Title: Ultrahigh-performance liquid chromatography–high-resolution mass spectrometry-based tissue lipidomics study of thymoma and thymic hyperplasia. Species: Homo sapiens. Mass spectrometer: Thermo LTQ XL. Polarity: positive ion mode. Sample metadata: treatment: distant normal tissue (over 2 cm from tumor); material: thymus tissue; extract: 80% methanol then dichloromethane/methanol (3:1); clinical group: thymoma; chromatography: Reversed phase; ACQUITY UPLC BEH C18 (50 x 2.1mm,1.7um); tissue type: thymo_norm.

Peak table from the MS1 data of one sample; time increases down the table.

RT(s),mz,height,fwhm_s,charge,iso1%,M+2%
843,816.710,1.4e4,8,-,-,-
843,196.920,1.1e4,21,-,-,-
843,628.550,9.7e3,25,-,-,-
843,892.676,8.1e3,24,-,-,-
844,813.736,3.5e4,18,-,-,-
844,813.586,1.6e4,15,-,-,-
844,814.631,1.4e4,10,-,-,-
844,628.600,1.4e4,17,-,-,-
844,813.800,1.4e4,7,1,63,-
844,572.441,1.2e4,57,-,-,-
844,826.161,9.8e3,21,-,-,-
844,837.670,8.6e3,29,-,-,-
844,814.800,8.1e3,9,-,-,-
844,965.949,6.6e3,14,-,-,-
844,197.171,6.0e3,18,-,-,-
845,840.701,7.2e4,19,1,26,-
845,787.708,4.6e4,18,1,47,14
845,787.630,4.1e4,7,-,-,-
845,787.720,2.5e4,14,1,58,24
845,602.585,1.1e4,12,1,44,-
845,669.597,9.6e3,17,-,-,-
845,818.651,9.5e3,20,1,71,-
845,429.310,7.8e3,14,-,-,-
846,809.650,3.6e4,19,1,52,-
846,857.630,1.9e4,24,-,-,-
846,842.661,1.8e4,27,-,-,-
846,787.747,1.6e4,16,1,46,-
846,787.591,1.3e4,18,-,-,-
846,789.638,1.2e4,10,-,-,-
846,413.381,6.7e3,22,-,-,-
846,787.482,6.5e3,14,3,83,-
847,384.335,2.4e4,28,-,-,-
847,787.603,1.7e4,8,-,-,-
847,692.674,1.6e4,22,-,-,-
847,787.580,6.7e3,9,-,-,-
848,814.658,2.4e4,11,-,-,-
848,1029.952,1.2e4,20,-,-,-
848,813.575,1.0e4,8,-,-,-
848,866.661,9.2e3,16,-,-,-
848,789.547,9.0e3,46,-,-,-
848,429.317,7.7e3,5,-,-,-
848,771.637,6.7e3,25,-,-,-
848,647.631,6.5e3,12,-,-,-
849,787.698,3.6e4,9,-,-,-
849,817.665,9.0e3,13,-,-,-
849,947.721,6.9e3,18,-,-,-
849,800.564,6.6e3,20,-,-,-
850,655.569,1.5e4,20,-,-,-
850,858.633,1.1e4,25,-,-,-
850,815.720,6.0e3,12,-,-,-
851,691.670,3.1e4,24,-,-,-
851,198.281,1.8e4,14,-,-,-
851,665.654,1.7e4,21,1,51,-
851,642.578,1.2e4,16,-,-,-
851,1003.935,9.1e3,16,1,69,-
851,734.568,6.1e3,43,-,-,-
851,144.102,6.0e3,64,-,-,-
852,896.711,6.5e4,13,-,-,-
852,925.745,1.8e4,10,-,-,-
852,787.612,1.1e4,12,-,-,-
852,843.664,9.2e3,29,1,36,-
853,813.737,1.5e4,9,-,-,-
853,338.328,1.1e4,17,-,-,-
853,868.676,9.4e3,15,-,-,-
854,654.566,3.6e4,19,-,-,-
854,813.724,3.3e4,10,-,-,-
854,384.336,2.2e4,24,-,-,-
854,891.883,1.8e4,15,-,-,-
854,814.638,7.6e3,8,-,-,-
855,924.742,2.8e4,11,-,-,-
855,682.597,1.1e4,16,1,53,-
855,845.877,9.1e3,10,-,-,-
855,897.714,3.3e4,13,1,36,-
855,676.678,9.1e3,25,-,-,-
855,368.425,6.9e3,58,-,-,-
855,273.494,6.3e3,16,-,-,-
855,813.576,6.0e3,7,-,-,-
856,752.638,9.0e3,39,-,-,-
857,709.616,3.0e4,12,1,26,-
857,384.326,1.1e4,50,-,-,-
857,626.571,8.5e3,21,-,-,-
857,628.604,7.8e3,11,-,-,-
857,384.369,6.5e3,12,-,-,-
858,810.681,5.1e4,14,1,40,-
858,384.358,2.4e4,30,-,-,-
858,800.614,1.9e4,20,1,64,-
858,892.887,1.1e4,16,-,-,-
858,238.095,8.8e3,35,-,-,-
858,685.536,8.7e3,11,-,-,-
858,701.511,7.0e3,11,1,50,-
859,774.600,5.5e4,12,1,40,-
859,707.600,1.9e4,12,-,-,-
859,782.607,1.8e4,44,-,-,-
859,510.550,1.6e4,13,-,-,-
859,735.633,8.5e3,5,-,-,-
859,815.661,6.1e3,20,-,-,-
860,675.675,1.6e4,22,-,-,-
860,265.008,6.2e3,87,-,-,-
861,784.666,3.7e4,11,1,48,-
861,818.588,2.3e4,58,1,47,-
861,926.743,2.1e4,19,1,55,-
861,840.573,1.0e4,36,-,-,-
861,744.589,1.0e4,16,1,49,-
861,812.690,6.3e3,21,-,-,-
862,844.604,1.8e4,52,1,56,-
862,902.697,1.8e4,13,1,64,-
862,812.541,1.3e4,49,-,-,-
862,690.601,6.3e3,15,-,-,-
863,706.597,4.4e4,12,-,-,-
863,592.601,1.2e4,12,1,34,-
863,824.614,1.1e4,14,-,-,-
863,732.611,1.1e4,14,1,57,-
863,223.149,1.1e4,120,-,-,-
863,338.333,1.1e4,34,-,-,-
863,826.631,6.6e3,10,-,-,-
864,734.628,1.9e4,13,1,46,-
864,429.326,7.2e3,14,-,-,-
864,338.320,6.0e3,22,-,-,-
865,766.655,1.6e4,23,-,-,-
865,760.648,7.7e3,6,-,-,-
866,200.145,1.1e4,9,-,-,-
866,778.655,1.1e4,12,-,-,-
866,900.726,9.7e3,33,1,70,-
866,794.685,9.3e3,11,-,-,-
866,769.693,7.8e3,22,-,-,-
867,436.341,2.5e4,35,-,-,-
867,876.681,2.2e4,13,1,61,-
867,872.634,2.1e4,16,-,-,-
867,954.774,1.3e4,64,-,-,-
867,758.568,6.8e3,64,-,-,-
868,200.147,1.0e4,8,-,-,-
868,458.439,6.2e3,28,-,-,-
868,485.467,6.2e3,44,-,-,-
868,740.639,6.0e3,62,-,-,-
869,789.702,1.1e4,11,-,-,-
869,767.658,9.2e3,25,-,-,-
869,850.666,8.2e3,12,1,59,-
869,785.652,7.8e3,10,-,-,-
869,787.601,6.1e3,20,-,-,-
870,814.559,8.2e3,59,-,-,-
870,385.340,6.9e3,13,-,-,-
871,189.102,4.8e4,169,-,-,-
871,803.712,9.6e3,5,-,-,-
871,824.668,8.1e3,13,-,-,-
872,608.597,1.6e4,12,1,55,-
872,801.737,8.0e3,6,1,80,-
872,788.693,7.7e3,9,-,-,-
873,873.638,9.8e3,18,-,-,-
873,660.627,9.5e3,15,1,48,-
873,100.112,6.0e3,25,-,-,-
874,823.664,1.8e4,11,-,-,-
874,522.595,9.0e3,28,1,47,-
874,820.701,6.4e3,19,1,63,-
875,407.332,3.4e4,52,-,-,-
875,384.337,2.3e4,28,-,-,-
875,833.709,2.2e4,11,-,-,-
875,679.670,1.5e4,11,1,55,-
875,663.452,1.5e4,42,-,-,-
875,792.670,1.4e4,17,1,54,-
875,598.576,1.4e4,62,1,44,-
875,871.645,1.3e4,10,-,-,-
875,789.668,1.3e4,17,-,-,-
875,952.757,8.3e3,22,1,61,-
875,642.603,6.3e3,18,-,-,-
876,384.359,2.0e4,13,-,-,-
876,802.664,1.8e4,9,1,68,-
876,619.525,1.1e4,12,-,-,-
876,777.655,1.1e4,11,-,-,-
876,616.600,9.4e3,10,-,-,-
876,852.726,7.0e3,18,-,-,-
876,666.602,1.9e4,15,-,-,-
876,829.686,1.8e4,15,1,25,54
876,904.714,1.4e4,11,1,81,-
877,852.683,5.4e4,11,1,48,-
877,905.762,4.4e4,21,-,-,-
877,645.541,1.5e4,10,1,50,-
877,946.768,9.9e3,13,-,-,-
877,832.699,9.3e3,18,-,-,-
877,661.516,9.3e3,7,-,-,-
877,801.637,8.4e3,12,-,-,-
877,429.376,7.9e3,12,-,-,-
877,694.597,7.7e3,12,1,65,-
877,267.983,7.4e3,29,-,-,-
878,681.483,3.4e4,47,-,-,-
878,776.652,2.4e4,11,-,-,-
878,788.544,1.8e4,64,-,-,-
878,534.559,8.7e3,13,-,-,-
879,834.635,2.2e4,11,1,54,-
879,522.559,2.2e4,15,1,34,-
879,872.651,7.9e3,15,-,-,-
879,1046.792,6.7e3,60,-,-,-
880,677.692,5.2e4,11,1,41,-
880,614.571,2.5e4,14,1,36,-
880,878.742,1.9e4,15,1,48,-
880,668.618,1.9e4,9,1,36,-
880,809.624,1.7e4,12,-,-,-
880,1015.972,1.1e4,11,1,69,-
880,920.754,7.6e3,42,-,-,-
881,580.602,1.1e4,11,1,42,-
881,134.987,7.7e3,38,-,-,-
